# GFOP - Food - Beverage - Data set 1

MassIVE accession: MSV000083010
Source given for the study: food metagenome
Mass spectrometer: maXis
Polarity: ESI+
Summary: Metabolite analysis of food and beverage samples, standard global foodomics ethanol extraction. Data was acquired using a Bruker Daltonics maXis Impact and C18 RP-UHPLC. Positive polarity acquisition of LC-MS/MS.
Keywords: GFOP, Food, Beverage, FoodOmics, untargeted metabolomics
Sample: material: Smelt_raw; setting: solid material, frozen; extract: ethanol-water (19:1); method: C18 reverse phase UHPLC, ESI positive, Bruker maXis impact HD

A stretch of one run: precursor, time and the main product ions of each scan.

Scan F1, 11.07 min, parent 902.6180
Top	902.612
Low	87.045; 157.105; 417.249; 475.292; 591.374; 649.406; 738.522; 843.492; 879.604

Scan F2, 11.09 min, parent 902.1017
Top	902.100
Low	417.243; 475.288; 533.332; 591.380; 649.419; 707.458; 899.123; 899.616; 900.446

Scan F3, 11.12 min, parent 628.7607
Top	628.760
Mid	117.091; 513.262
Low	585.526; 625.313; 625.393; 625.484

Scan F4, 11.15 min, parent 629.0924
Top	629.094
Low	438.296; 438.789; 563.378; 625.470; 626.303; 626.480; 627.495

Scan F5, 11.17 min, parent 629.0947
Top	629.094
Low	380.247; 438.790; 447.291; 496.331; 505.335; 563.378; 585.521; 625.472; 626.488

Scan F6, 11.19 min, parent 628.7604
Top	628.759
Low	186.126; 342.219; 389.251; 438.287; 447.298; 505.335; 603.414; 621.422; 625.300

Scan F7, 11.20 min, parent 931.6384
Top	931.643
Low	117.093; 235.165; 563.378; 621.421; 844.592

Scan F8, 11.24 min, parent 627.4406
Top	624.037; 624.384
High	331.208; 380.243; 389.259; 409.261; 438.287; 438.790; 625.305; 625.391

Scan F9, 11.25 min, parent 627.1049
Top	624.035
High	542.007; 624.379; 625.305; 625.388
Mid	351.228; 389.246; 496.334; 505.332; 623.386

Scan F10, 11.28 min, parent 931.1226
Top	931.120
Low	417.243; 475.291; 649.417; 708.460; 765.503; 881.581; 907.608; 928.136; 928.648

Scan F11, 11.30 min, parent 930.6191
Top	930.618
Low	157.125; 475.295; 533.328; 591.370; 649.425; 707.458; 765.501; 928.140; 928.637

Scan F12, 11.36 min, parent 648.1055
Top	648.107
Mid	264.265
Low	447.295; 467.311

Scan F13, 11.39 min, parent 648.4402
Top	648.442
Mid	264.269
Low	282.272; 380.244; 389.251; 447.295; 560.504; 621.422

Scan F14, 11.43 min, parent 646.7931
Top	264.268; 505.337
High	117.092; 389.253; 409.269; 438.290; 447.294; 496.341; 632.430; 632.759

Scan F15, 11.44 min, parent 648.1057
Top	648.106
Mid	264.269
Low	265.275; 438.289; 447.296; 505.337; 621.417; 632.097; 632.411; 632.758

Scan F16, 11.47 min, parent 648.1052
Top	648.105
Mid	264.269
Low	282.278; 438.291; 447.296; 496.328; 505.332; 525.345; 632.095; 632.422

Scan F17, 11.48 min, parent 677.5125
Top	677.514
Low	184.071

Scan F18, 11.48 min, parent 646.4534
Top	264.268; 380.249; 447.289; 632.092; 632.420
High	380.750; 467.811; 475.284; 496.328; 632.753

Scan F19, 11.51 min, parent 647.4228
Top	647.424
Mid	264.271; 282.281; 409.267; 481.307; 632.088; 632.426
Low	380.242; 447.291; 632.762

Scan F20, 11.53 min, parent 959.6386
Top	959.637
Low	258.162; 591.379; 707.457; 708.465; 765.483; 823.543; 824.524; 957.657

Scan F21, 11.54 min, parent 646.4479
Top	264.266; 632.088
High	282.276; 438.283; 447.294; 496.324; 632.756; 633.428; 643.612; 644.619

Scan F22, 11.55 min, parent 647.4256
Top	647.421
High	264.271
Mid	252.262; 265.275; 282.281; 380.244; 467.313; 632.089; 632.421; 632.757

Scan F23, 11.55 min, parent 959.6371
Top	959.639
Low	99.080; 101.096; 475.284; 766.514

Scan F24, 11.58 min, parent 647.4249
Top	647.420
High	264.269
Mid	633.089

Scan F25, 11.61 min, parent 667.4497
Top	667.448; 667.789
High	666.775; 667.105
Mid	666.709
Low	667.570; 667.634

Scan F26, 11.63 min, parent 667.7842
Top	667.786
Low	448.290; 510.556; 563.381; 648.441; 651.431

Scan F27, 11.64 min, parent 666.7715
Top	666.772
Mid	389.252; 651.451; 651.770; 663.453
Low	447.293; 510.564; 649.416; 652.103

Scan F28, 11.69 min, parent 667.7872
Top	667.788
Low	380.244; 409.263; 438.283; 467.304; 496.335; 533.320; 651.439; 651.774; 652.103

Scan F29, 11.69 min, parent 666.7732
Top	666.771
Mid	651.426; 651.769
Low	467.811; 475.296; 505.333; 510.564; 563.372; 621.419; 652.102

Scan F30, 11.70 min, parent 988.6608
Top	988.661
Mid	986.682
Low	157.120; 417.248; 649.414; 707.465; 823.526

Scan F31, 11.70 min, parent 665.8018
Top	452.277; 496.327; 591.374; 651.768; 652.103
High	447.300; 467.307; 481.303; 505.338; 539.347

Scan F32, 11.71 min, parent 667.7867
Top	667.788
Low	117.089; 380.247; 417.244; 438.290; 467.315; 563.380; 651.439; 651.777; 652.107

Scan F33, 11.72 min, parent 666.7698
Top	666.771
Mid	467.307
Low	117.090; 389.255; 438.285; 525.353; 651.441; 651.782; 652.107; 652.437

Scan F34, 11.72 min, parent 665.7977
Top	351.226; 409.270; 651.442; 651.769; 652.102
High	175.132; 313.200; 447.297; 652.441; 663.461

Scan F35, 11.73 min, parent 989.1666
Top	989.164
Low	986.702; 987.221

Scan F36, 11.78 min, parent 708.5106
Top	495.265; 551.329; 607.393; 663.455
High	552.332; 608.397; 664.457
Mid	496.267; 665.471; 708.520

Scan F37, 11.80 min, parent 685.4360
Top	685.436

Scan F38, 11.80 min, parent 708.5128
Top	495.266; 551.329; 607.393; 663.456
High	496.271; 552.331; 608.394; 664.459
Mid	439.204; 708.509

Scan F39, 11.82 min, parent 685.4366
Top	685.436

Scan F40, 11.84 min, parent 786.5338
Top	124.087
High	125.083
Mid	123.091; 495.267; 551.331; 607.393; 645.482; 663.455; 664.457; 743.461

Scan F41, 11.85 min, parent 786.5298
Top	124.086
High	125.080; 645.487
Mid	120.966; 164.009; 495.271; 607.388; 623.513; 646.486; 743.465

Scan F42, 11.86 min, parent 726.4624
Top	685.436
High	686.439
Mid	687.442

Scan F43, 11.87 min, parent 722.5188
Top	685.434
High	686.445
Mid	607.398; 665.524; 667.446

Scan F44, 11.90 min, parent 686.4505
Top	686.449
Mid	670.782; 671.118
Low	417.243; 438.284; 475.276; 651.438; 671.452; 671.786; 683.436

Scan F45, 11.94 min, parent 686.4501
Top	686.450
Mid	671.115
Low	417.246; 475.291; 533.335; 615.493; 670.781; 671.453; 671.774; 683.448

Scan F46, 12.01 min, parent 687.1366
Top	687.135
Mid	685.436
Low	409.271; 563.391; 616.503; 670.784; 671.108; 671.451; 679.470; 684.435

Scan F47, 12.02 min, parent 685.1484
Top	615.484; 683.444
High	186.122; 389.252; 409.271; 447.288; 525.365; 670.781; 671.126; 671.444

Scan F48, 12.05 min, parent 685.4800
Top	186.124; 380.253; 409.273; 438.286; 525.350; 615.491; 683.433
High	389.256; 682.546; 683.947

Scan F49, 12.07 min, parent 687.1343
Top	687.135
Mid	685.434
Low	380.249; 438.288; 438.791; 447.297; 554.876; 563.374; 621.428; 623.504

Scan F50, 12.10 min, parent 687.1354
Top	687.135
Mid	685.436
Low	380.247; 380.762; 438.284; 438.798; 447.293; 670.772

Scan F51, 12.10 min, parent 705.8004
Top	705.801
Mid	686.114; 686.800; 687.132; 687.466; 690.464

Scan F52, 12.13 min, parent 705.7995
Top	705.801
Mid	510.328; 641.511; 686.801; 687.463; 690.126; 690.463; 691.137
Low	687.133; 690.798

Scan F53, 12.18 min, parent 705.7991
Top	705.801
Mid	640.561
Low	184.074; 475.285; 641.539; 686.799; 687.143; 690.140; 690.467; 690.799

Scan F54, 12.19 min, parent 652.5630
Top	652.565

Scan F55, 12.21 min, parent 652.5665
Top	652.564
Mid	649.451

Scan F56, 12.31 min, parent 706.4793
Top	706.483
Low	175.132; 409.266; 690.453; 690.793

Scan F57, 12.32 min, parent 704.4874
Top	184.071; 438.293; 447.290; 467.311; 496.834; 554.372

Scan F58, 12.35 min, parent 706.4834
Top	706.483
Low	380.249; 409.266; 438.289; 496.331

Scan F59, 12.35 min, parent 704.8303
Top	438.287; 497.854; 690.477

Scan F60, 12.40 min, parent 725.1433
Top	725.148
High	685.438; 706.145; 706.483
Mid	686.438; 706.820; 709.479; 709.824; 710.471; 723.519

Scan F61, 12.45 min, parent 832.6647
Top	832.664
Low	184.073; 693.558; 696.584

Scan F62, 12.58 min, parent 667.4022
Top	667.405
High	667.102
Mid	666.579; 666.778; 667.567; 667.783

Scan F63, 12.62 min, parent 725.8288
Top	725.825
Mid	685.434; 686.428; 706.144; 709.813

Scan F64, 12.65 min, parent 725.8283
Top	725.826
Mid	685.435; 686.436

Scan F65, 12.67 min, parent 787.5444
Top	719.557; 720.561
High	785.508; 786.010
Mid	645.490; 721.568; 743.443; 744.473

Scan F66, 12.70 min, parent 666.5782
Top	666.579
Low	510.565; 663.449; 664.465

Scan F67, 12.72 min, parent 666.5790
Top	666.578
Low	510.559; 646.431

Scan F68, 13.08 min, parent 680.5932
Top	680.593
Mid	184.071; 677.412
Low	226.950; 678.405

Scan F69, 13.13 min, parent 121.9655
Top	83.062
High	62.932; 64.928; 121.965
